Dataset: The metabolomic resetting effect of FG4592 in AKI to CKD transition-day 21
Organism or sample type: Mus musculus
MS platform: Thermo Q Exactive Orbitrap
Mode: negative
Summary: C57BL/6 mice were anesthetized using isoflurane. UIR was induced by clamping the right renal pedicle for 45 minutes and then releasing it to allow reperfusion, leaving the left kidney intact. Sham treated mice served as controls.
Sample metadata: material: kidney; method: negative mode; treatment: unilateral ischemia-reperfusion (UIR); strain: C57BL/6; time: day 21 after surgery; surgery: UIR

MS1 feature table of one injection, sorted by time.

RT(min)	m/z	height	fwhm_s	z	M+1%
5.41	116.070	5.0e5	14	-	-
5.41	124.039	3.4e5	117	-	-
5.41	257.078	2.8e5	4	1	13
5.41	116.034	2.0e5	27	-	-
5.41	320.074	1.3e5	3	-	-
5.41	147.029	1.2e5	48	-	-
5.41	303.084	9.9e4	4	-	-
5.41	581.110	3.9e4	3	-	-
5.41	571.132	3.5e4	7	-	-
5.42	252.088	3.4e5	4	-	-
5.42	293.055	2.1e5	4	-	-
5.42	146.960	1.1e5	124	-	-
5.42	295.052	8.6e4	4	-	-
5.42	199.097	5.8e4	18	-	-
5.42	343.995	5.1e4	7	-	-
5.42	258.044	5.0e4	6	-	-
5.42	717.637	4.4e4	6	2	101
5.42	192.911	4.1e4	21	-	-
5.42	196.903	3.7e4	28	-	-
5.42	566.115	3.7e4	4	-	-
5.43	134.893	6.7e5	6	-	-
5.43	137.023	2.7e5	27	-	-
5.43	130.050	2.1e5	13	-	-
5.43	144.065	1.8e5	38	-	-
5.43	253.032	7.2e4	5	-	-
5.43	210.077	6.6e4	8	-	-
5.43	161.081	4.8e4	10	-	-
5.43	211.061	3.7e4	14	-	-
5.44	115.919	6.1e5	4	-	-
5.44	87.007	4.4e5	129	-	-
5.44	118.049	2.5e5	49	-	-
5.44	104.034	2.1e5	21	-	-
5.44	91.002	1.8e5	94	-	-
5.44	278.034	1.6e5	4	1	13
5.44	193.061	1.6e5	7	-	-
5.44	133.013	1.3e5	8	-	-
5.44	263.997	1.1e5	7	-	-
5.44	734.149	7.2e4	5	2	54
5.44	304.050	7.2e4	6	-	-
5.44	190.050	4.4e4	7	-	-
5.44	191.019	4.1e4	8	-	-
5.44	227.997	4.0e4	3	-	-
5.44	207.077	3.6e4	5	-	-
5.44	132.029	3.6e4	6	-	-
5.46	232.028	8.0e5	8	-	-
5.46	337.070	7.5e5	6	1	15
5.46	116.927	6.0e5	5	-	-
5.46	278.052	3.2e5	8	1	17
5.46	364.089	2.5e5	7	1	14
5.46	232.059	2.3e5	7	-	-
5.46	274.094	2.1e5	27	-	-
5.46	294.030	2.1e5	7	1	17
5.46	246.994	1.9e5	6	-	-
5.46	308.099	1.7e5	7	1	18
5.46	195.050	1.7e5	7	-	-
5.46	165.068	1.6e5	6	1	7
5.46	208.934	1.2e5	6	-	-
5.46	397.126	1.1e5	6	1	38
5.46	289.050	9.1e4	5	-	-
5.46	215.032	8.2e4	6	-	-
5.46	269.014	7.9e4	7	-	-
5.46	116.919	7.9e4	5	-	-
5.46	466.172	7.4e4	4	-	-
5.46	286.039	6.2e4	6	-	-
5.46	218.012	5.5e4	6	-	-
5.46	132.922	5.4e4	6	-	-
5.46	349.151	5.4e4	10	-	-
5.46	338.037	5.1e4	5	-	-
5.46	413.104	5.0e4	3	-	-
5.46	745.139	4.3e4	4	-	-
5.46	132.899	4.0e4	10	-	-
5.46	255.881	3.7e4	21	-	-
5.46	377.086	3.5e4	5	-	-
5.46	318.065	3.5e4	3	-	-
5.46	341.085	3.5e4	5	-	-
5.46	189.076	3.4e4	9	-	-
5.47	195.905	1.5e5	21	-	-
5.47	379.115	1.0e5	10	-	-
5.47	312.003	7.7e4	7	-	-
5.47	431.076	7.1e4	6	-	-
5.47	100.932	7.1e4	4	-	-
5.47	210.931	5.7e4	7	-	-
5.47	593.117	5.7e4	4	-	-
5.47	881.665	4.8e4	6	-	-
5.47	99.924	4.3e4	6	-	-
5.47	320.082	4.2e4	3	-	-
5.47	229.119	3.8e4	6	-	-
5.47	319.990	3.7e4	5	-	-
5.47	411.110	3.3e4	3	-	-
5.48	134.893	7.8e5	6	-	-
5.48	151.025	3.4e5	73	1	10
5.48	346.064	8.3e4	2	-	-
5.48	729.643	7.0e4	7	2	45
5.48	834.177	3.9e4	3	-	-
5.49	416.585	1.1e5	4	-	-
5.49	382.994	5.0e4	3	-	-
5.49	309.065	3.7e4	2	-	-
5.49	234.081	3.5e4	8	-	-
5.49	351.056	3.4e4	2	-	-
5.49	230.049	3.4e4	10	-	-
